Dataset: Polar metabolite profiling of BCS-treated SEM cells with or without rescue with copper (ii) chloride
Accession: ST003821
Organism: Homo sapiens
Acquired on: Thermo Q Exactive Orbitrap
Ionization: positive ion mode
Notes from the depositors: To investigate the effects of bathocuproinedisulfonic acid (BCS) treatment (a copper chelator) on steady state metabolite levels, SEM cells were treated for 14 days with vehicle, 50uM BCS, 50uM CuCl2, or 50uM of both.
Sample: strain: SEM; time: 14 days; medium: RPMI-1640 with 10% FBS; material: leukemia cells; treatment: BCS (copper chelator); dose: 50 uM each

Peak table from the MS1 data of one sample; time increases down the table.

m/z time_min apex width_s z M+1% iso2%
403.304 7.34 6.7e4 16 - - -
153.127 7.34 6.3e4 12 - - -
158.092 7.36 1.9e5 13 - - -
112.076 7.36 1.3e5 79 - - -
89.060 7.36 1.2e5 139 - - -
421.320 7.36 8.0e4 54 - - -
664.454 7.36 7.8e4 39 - - -
163.111 7.36 7.3e4 18 - - -
187.096 7.36 6.7e4 18 - - -
252.049 7.36 6.3e4 12 - - -
223.096 7.36 6.1e4 31 - - -
389.118 7.39 1.5e5 9 - - -
198.149 7.39 1.1e5 61 - - -
354.201 7.39 1.1e5 15 - - -
107.070 7.39 1.0e5 52 - - -
286.248 7.39 8.1e4 7 - - -
241.154 7.41 6.8e5 16 1 17 -
149.117 7.41 1.4e5 142 - - -
354.983 7.41 9.8e4 21 - - -
313.175 7.41 8.1e4 42 - - -
462.145 7.41 7.2e4 36 - - -
261.059 7.41 7.1e4 7 - - -
356.279 7.41 6.6e4 18 - - -
200.055 7.44 4.0e5 16 - - -
274.056 7.44 1.0e5 13 - - -
631.047 7.44 8.2e4 49 - - -
413.020 7.44 8.0e4 56 - - -
445.381 7.46 1.0e5 64 - - -
186.124 7.46 9.4e4 54 - - -
125.107 7.46 7.9e4 15 - - -
365.205 7.46 6.7e4 13 - - -
184.060 7.49 2.2e5 24 - - -
113.035 7.49 2.0e5 21 - - -
456.162 7.49 1.6e5 7 - - -
347.096 7.49 1.3e5 19 - - -
195.088 7.49 7.9e4 51 - - -
428.383 7.49 6.9e4 12 - - -
477.367 7.49 6.6e4 22 - - -
378.131 7.51 3.2e5 12 - - -
189.123 7.51 3.2e5 13 - - -
150.076 7.51 2.3e5 18 - - -
123.092 7.51 9.9e4 40 - - -
196.097 7.51 9.4e4 13 - - -
234.149 7.51 9.2e4 62 - - -
465.155 7.51 8.6e4 7 - - -
156.138 7.51 6.6e4 36 - - -
208.107 7.51 6.2e4 9 - - -
303.081 7.54 2.3e5 19 - - -
183.102 7.54 1.1e5 137 - - -
125.096 7.54 9.7e4 61 - - -
261.242 7.54 6.8e4 46 - - -
144.096 7.56 5.9e5 13 - - -
153.066 7.56 3.6e5 15 - - -
129.092 7.56 3.1e5 13 - - -
194.113 7.56 2.8e5 13 - - -
118.065 7.56 2.1e5 18 - - -
129.064 7.56 1.7e5 13 - - -
137.060 7.56 1.3e5 15 - - -
126.073 7.56 1.1e5 13 - - -
302.243 7.56 1.0e5 56 - - -
233.135 7.56 8.5e4 9 - - -
190.102 7.56 8.2e4 9 - - -
245.194 7.56 7.6e4 27 - - -
116.143 7.56 7.4e4 37 - - -
126.091 7.56 6.7e4 31 - - -
133.061 7.56 6.4e4 15 - - -
141.066 7.59 3.3e5 16 - - -
188.092 7.59 1.8e5 27 - - -
91.054 7.59 1.6e5 25 - - -
155.071 7.59 1.4e5 13 - - -
121.065 7.59 1.0e5 12 - - -
270.086 7.59 9.7e4 10 - - -
198.043 7.59 9.5e4 30 - - -
264.155 7.59 9.3e4 16 - - -
98.078 7.59 9.0e4 7 - - -
235.080 7.59 9.0e4 40 - - -
293.060 7.59 7.6e4 9 - - -
301.089 7.59 6.2e4 24 - - -
229.154 7.61 2.5e5 15 - - -
440.942 7.61 1.9e5 52 - - -
285.107 7.61 1.7e5 27 - - -
575.127 7.61 1.7e5 10 - - -
146.081 7.61 1.6e5 31 - - -
164.067 7.61 9.8e4 46 - - -
183.077 7.61 9.7e4 34 - - -
236.072 7.61 7.6e4 16 - - -
256.093 7.64 2.5e5 18 - - -
172.153 7.64 2.4e5 851 - - -
123.040 7.64 1.4e5 45 - - -
271.095 7.64 8.0e4 40 - - -
381.170 7.64 6.8e4 25 - - -
456.916 7.64 6.0e4 12 - - -
786.158 7.66 2.7e5 10 1 33 -
332.097 7.66 1.4e5 15 - - -
233.175 7.66 9.8e4 67 - - -
139.018 7.66 9.3e4 37 - - -
506.171 7.66 9.2e4 7 - - -
259.042 7.66 7.0e4 9 - - -
448.232 7.66 6.4e4 19 - - -
230.186 7.69 7.5e5 18 1 11 -
